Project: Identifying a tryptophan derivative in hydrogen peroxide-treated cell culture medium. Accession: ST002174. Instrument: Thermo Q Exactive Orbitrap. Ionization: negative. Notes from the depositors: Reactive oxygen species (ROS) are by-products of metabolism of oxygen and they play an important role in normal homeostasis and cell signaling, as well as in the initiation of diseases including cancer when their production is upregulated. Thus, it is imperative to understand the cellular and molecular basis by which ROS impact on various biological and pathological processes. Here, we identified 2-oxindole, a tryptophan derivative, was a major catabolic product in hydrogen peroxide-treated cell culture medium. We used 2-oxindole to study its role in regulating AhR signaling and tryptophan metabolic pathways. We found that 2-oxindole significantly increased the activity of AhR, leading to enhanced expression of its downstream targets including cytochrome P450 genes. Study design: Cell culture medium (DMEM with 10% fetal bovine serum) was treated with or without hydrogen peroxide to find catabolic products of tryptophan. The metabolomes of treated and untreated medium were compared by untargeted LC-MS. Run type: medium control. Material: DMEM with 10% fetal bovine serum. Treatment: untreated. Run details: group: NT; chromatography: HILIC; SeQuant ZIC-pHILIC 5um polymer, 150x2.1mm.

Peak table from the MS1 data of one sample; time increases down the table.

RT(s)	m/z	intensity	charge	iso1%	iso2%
565	236.024	6.4e4	-	-	-
565	203.051	6.4e4	-	-	-
565	106.060	2.9e4	-	-	-
565	383.110	2.5e4	-	-	-
565	276.055	2.1e4	-	-	-
567	180.110	8.1e4	-	-	-
567	91.039	5.8e4	-	-	-
567	401.157	5.6e4	-	-	-
567	245.114	5.5e4	-	-	-
567	246.111	4.3e4	-	-	-
567	415.132	3.2e4	-	-	-
567	252.068	2.4e4	-	-	-
568	242.041	1.0e5	-	-	-
568	159.067	6.6e4	-	-	-
568	260.039	3.5e4	-	-	-
568	308.013	3.1e4	-	-	-
569	203.068	2.4e4	-	-	-
571	94.963	7.5e4	-	-	-
571	256.059	4.8e4	-	-	-
571	136.039	2.6e4	-	-	-
572	112.016	6.3e4	-	-	-
576	105.935	1.5e5	-	-	-
576	194.939	1.2e5	-	-	-
576	156.942	8.2e4	-	-	-
576	107.933	5.8e4	-	-	-
576	292.892	4.6e4	-	-	-
576	214.832	2.6e4	-	-	-
576	203.834	2.3e4	-	-	-
576	205.832	2.1e4	-	-	-
578	310.902	1.0e5	1	23	11
578	134.972	9.2e4	-	-	-
578	140.965	8.4e4	-	-	-
578	162.959	6.1e4	-	-	-
578	91.039	5.9e4	-	-	-
578	180.957	5.7e4	1	13	-
578	122.966	4.9e4	-	-	-
578	152.970	4.8e4	-	-	-
578	222.914	3.4e4	-	-	-
578	156.954	3.1e4	-	-	-
578	228.932	2.7e4	-	-	-
578	212.834	2.5e4	-	-	-
579	139.014	6.2e4	-	-	-
579	572.082	3.2e4	-	-	-
579	114.937	2.6e4	-	-	-
580	308.995	8.0e4	-	-	-
580	140.071	5.1e4	-	-	-
580	573.078	5.0e4	-	-	-
580	188.939	4.4e4	-	-	-
580	166.957	3.6e4	-	-	-
580	334.992	3.6e4	-	-	-
580	574.075	3.4e4	-	-	-
580	239.003	3.1e4	-	-	-
580	172.916	3.0e4	-	-	-
580	386.973	2.2e4	-	-	-
580	148.961	2.2e4	-	-	-
582	94.963	7.9e4	-	-	-
582	218.049	6.2e4	-	-	-
582	222.056	2.3e4	-	-	-
583	106.020	3.8e4	-	-	-
583	244.973	2.2e4	-	-	-
585	163.062	2.1e5	-	-	-
585	131.035	1.9e5	1	5	-
585	91.029	1.8e5	1	5	-
585	92.024	1.7e5	-	-	-
585	133.051	1.4e5	-	-	-
585	122.035	1.4e5	-	-	-
585	136.051	1.3e5	-	-	-
585	121.051	1.3e5	-	-	-
585	120.056	1.1e5	-	-	-
585	110.035	1.1e5	-	-	-
585	186.078	1.0e5	-	-	-
585	157.051	8.8e4	-	-	-
585	150.066	8.8e4	-	-	-
585	326.092	8.7e4	-	-	-
585	123.055	8.1e4	-	-	-
585	171.067	8.0e4	-	-	-
585	384.112	7.7e4	-	-	-
585	267.025	7.7e4	-	-	-
585	134.035	7.5e4	-	-	-
585	108.019	7.3e4	-	-	-
585	149.046	5.5e4	-	-	-
585	95.024	5.3e4	-	-	-
585	385.109	5.2e4	-	-	-
585	138.066	5.1e4	-	-	-
585	419.009	5.0e4	-	-	-
585	172.062	4.6e4	-	-	-
585	305.045	4.4e4	-	-	-
585	190.073	3.9e4	-	-	-
585	213.089	3.9e4	-	-	-
585	134.071	3.9e4	-	-	-
585	383.115	3.2e4	-	-	-
585	165.077	2.9e4	-	-	-
585	162.078	2.7e4	-	-	-
585	496.987	2.6e4	-	-	-
586	159.067	9.0e4	-	-	-
586	147.067	8.4e4	-	-	-
586	105.045	8.2e4	-	-	-
586	118.040	7.3e4	-	-	-
586	167.020	6.9e4	-	-	-
586	175.062	6.5e4	-	-	-
